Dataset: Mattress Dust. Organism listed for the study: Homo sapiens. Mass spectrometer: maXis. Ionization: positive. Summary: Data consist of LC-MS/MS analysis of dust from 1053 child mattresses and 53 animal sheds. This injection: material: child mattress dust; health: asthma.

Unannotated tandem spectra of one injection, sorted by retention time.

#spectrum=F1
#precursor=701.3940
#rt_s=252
701.391;100

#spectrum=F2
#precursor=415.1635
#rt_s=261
245.070;100,
227.058;73,
263.079;50,
209.048;39,
246.070;15,
153.022;11,
228.062;8,
264.078;7,
415.163;6,
189.041;5,
171.032;5,
210.048;4

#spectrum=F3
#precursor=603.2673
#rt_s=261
415.163;100,
245.069;59,
227.058;34,
263.080;34,
416.166;22,
246.074;6,
417.169;6,
264.081;5,
209.047;4,
228.063;4,
433.173;4,
247.071;2

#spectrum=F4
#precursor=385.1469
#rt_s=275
385.147;100,
257.092;11

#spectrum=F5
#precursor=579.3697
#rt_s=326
579.371;100,
578.336;5

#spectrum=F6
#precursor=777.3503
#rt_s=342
777.352;100

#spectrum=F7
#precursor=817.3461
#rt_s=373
817.344;100,
240.231;3,
365.274;3

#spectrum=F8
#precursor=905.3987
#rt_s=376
905.398;100,
365.279;2

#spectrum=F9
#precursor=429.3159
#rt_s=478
429.317;100,
323.314;12,
322.307;7,
324.316;7,
308.264;5,
307.263;4

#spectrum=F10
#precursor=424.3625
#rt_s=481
322.308;100,
307.263;37,
323.312;29,
342.266;6

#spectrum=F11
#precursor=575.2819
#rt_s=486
575.281;100,
455.340;6,
495.321;6,
456.340;5

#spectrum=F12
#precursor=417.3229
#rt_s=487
417.324;100,
136.923;4,
415.293;3,
155.116;2,
282.250;2

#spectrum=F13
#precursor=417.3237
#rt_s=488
417.323;100,
283.263;9,
154.932;6,
415.306;5,
136.922;3

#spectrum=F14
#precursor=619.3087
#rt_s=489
619.310;100,
499.360;7,
500.366;4,
539.354;1,
133.082;1

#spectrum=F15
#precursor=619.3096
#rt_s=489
619.309;100,
499.356;8,
500.366;4,
539.346;2,
133.082;2,
177.110;2,
265.109;1,
617.365;1

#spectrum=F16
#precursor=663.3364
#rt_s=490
663.337;100,
543.387;8,
544.389;2

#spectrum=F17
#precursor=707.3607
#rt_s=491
707.363;100,
607.426;8,
605.426;4,
606.424;3

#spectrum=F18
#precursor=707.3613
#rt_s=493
707.362;100,
587.408;4,
607.425;4,
605.420;4,
606.418;3,
588.415;2

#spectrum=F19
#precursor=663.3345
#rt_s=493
663.334;100,
177.113;8,
543.384;7

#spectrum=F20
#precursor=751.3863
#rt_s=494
751.387;100,
650.461;5,
649.447;5,
631.437;4,
651.455;4

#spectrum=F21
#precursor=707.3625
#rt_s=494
707.361;100,
587.414;6,
608.430;3,
607.429;3,
606.418;3

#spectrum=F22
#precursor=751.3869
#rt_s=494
751.385;100,
133.084;6,
650.450;5,
651.458;5,
631.436;5,
649.445;4

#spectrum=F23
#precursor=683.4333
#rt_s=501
683.432;100,
605.429;5

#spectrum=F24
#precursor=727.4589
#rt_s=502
727.460;100

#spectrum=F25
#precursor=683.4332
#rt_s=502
683.435;100,
597.320;2

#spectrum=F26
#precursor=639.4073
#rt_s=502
639.406;100,
638.937;4

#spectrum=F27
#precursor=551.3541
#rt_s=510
551.353;100,
287.145;2

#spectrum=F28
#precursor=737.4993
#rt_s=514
737.498;100,
133.083;2

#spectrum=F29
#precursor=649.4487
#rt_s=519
649.448;100,
261.224;3,
133.082;2

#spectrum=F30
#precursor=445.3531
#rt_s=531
445.354;100,
443.332;37,
309.278;30,
310.279;18,
442.392;5

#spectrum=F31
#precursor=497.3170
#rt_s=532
497.316;100,
177.111;12,
333.184;9,
166.088;8,
377.213;7,
144.072;6,
427.212;6,
133.088;5,
494.806;5

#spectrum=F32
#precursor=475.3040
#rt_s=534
475.304;100,
473.341;12,
133.083;10,
144.076;9,
282.276;9,
289.159;7,
177.113;6,
166.095;5,
311.289;5,
333.187;5,
419.216;5,
375.224;4

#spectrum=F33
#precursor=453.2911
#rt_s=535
453.291;100,
144.076;16,
177.114;13,
133.087;7,
420.229;6

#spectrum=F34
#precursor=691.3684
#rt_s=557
691.366;100,
571.418;4,
572.425;2

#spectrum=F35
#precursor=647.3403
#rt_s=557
647.339;100,
527.389;8,
142.938;3

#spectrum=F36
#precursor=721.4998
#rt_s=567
721.504;100,
283.263;5

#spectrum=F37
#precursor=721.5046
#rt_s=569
721.504;100,
283.259;3

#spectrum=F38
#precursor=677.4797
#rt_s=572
677.480;100,
283.257;5

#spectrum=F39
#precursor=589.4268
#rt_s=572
589.427;100,
411.363;5

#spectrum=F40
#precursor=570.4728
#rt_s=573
311.293;100,
215.127;81,
570.472;31,
312.296;20,
216.130;14

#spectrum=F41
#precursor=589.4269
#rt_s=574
589.428;100,
411.360;1

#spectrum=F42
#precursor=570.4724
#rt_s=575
311.294;100,
215.127;83,
570.474;32,
312.297;23,
216.130;11,
313.299;3

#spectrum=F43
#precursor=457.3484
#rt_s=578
457.350;100,
339.324;14,
340.331;3

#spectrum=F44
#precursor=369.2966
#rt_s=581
369.296;100,
106.085;16,
311.294;10,
283.260;5

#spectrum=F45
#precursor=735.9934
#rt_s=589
166.090;100,
133.086;65,
177.113;60,
144.075;60,
210.119;41,
188.103;38,
377.214;37,
221.137;33,
333.186;29

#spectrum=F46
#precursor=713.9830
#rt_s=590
177.111;100,
133.086;91,
144.077;75,
166.087;74,
377.210;56,
155.100;52,
419.217;43,
333.184;41,
427.302;39,
124.079;37,
357.337;36,
134.084;35,
465.269;31,
276.151;30,
210.114;30

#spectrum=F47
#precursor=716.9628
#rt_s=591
716.962;100,
177.113;13,
166.089;13,
144.077;12,
133.085;7,
333.189;6,
221.138;5,
375.208;5,
210.119;5,
377.210;5,
289.161;5,
188.099;4,
421.235;4

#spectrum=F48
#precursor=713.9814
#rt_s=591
133.086;100,
177.111;84,
166.090;80,
221.134;72,
144.076;62,
333.186;53,
377.214;36,
232.130;35,
117.093;33

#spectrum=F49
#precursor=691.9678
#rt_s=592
177.112;100,
133.085;64,
221.140;63,
144.079;36,
166.090;35,
377.215;35,
421.241;34,
210.116;29,
333.189;28,
457.307;27,
188.103;26,
413.284;25,
178.116;24,
232.126;21,
134.091;18,
289.160;18,
117.090;17

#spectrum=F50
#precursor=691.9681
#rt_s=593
177.111;100,
133.085;82,
333.189;33,
144.077;28,
166.088;28,
419.228;26,
421.236;23,
221.136;22,
102.067;20,
210.112;20,
265.165;20,
377.214;19,
287.156;19,
135.099;17,
243.121;16,
188.102;15,
300.225;15,
375.199;15,
334.192;14,
225.254;13,
443.288;13,
313.303;13

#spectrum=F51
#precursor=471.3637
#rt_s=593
471.363;100,
311.293;4
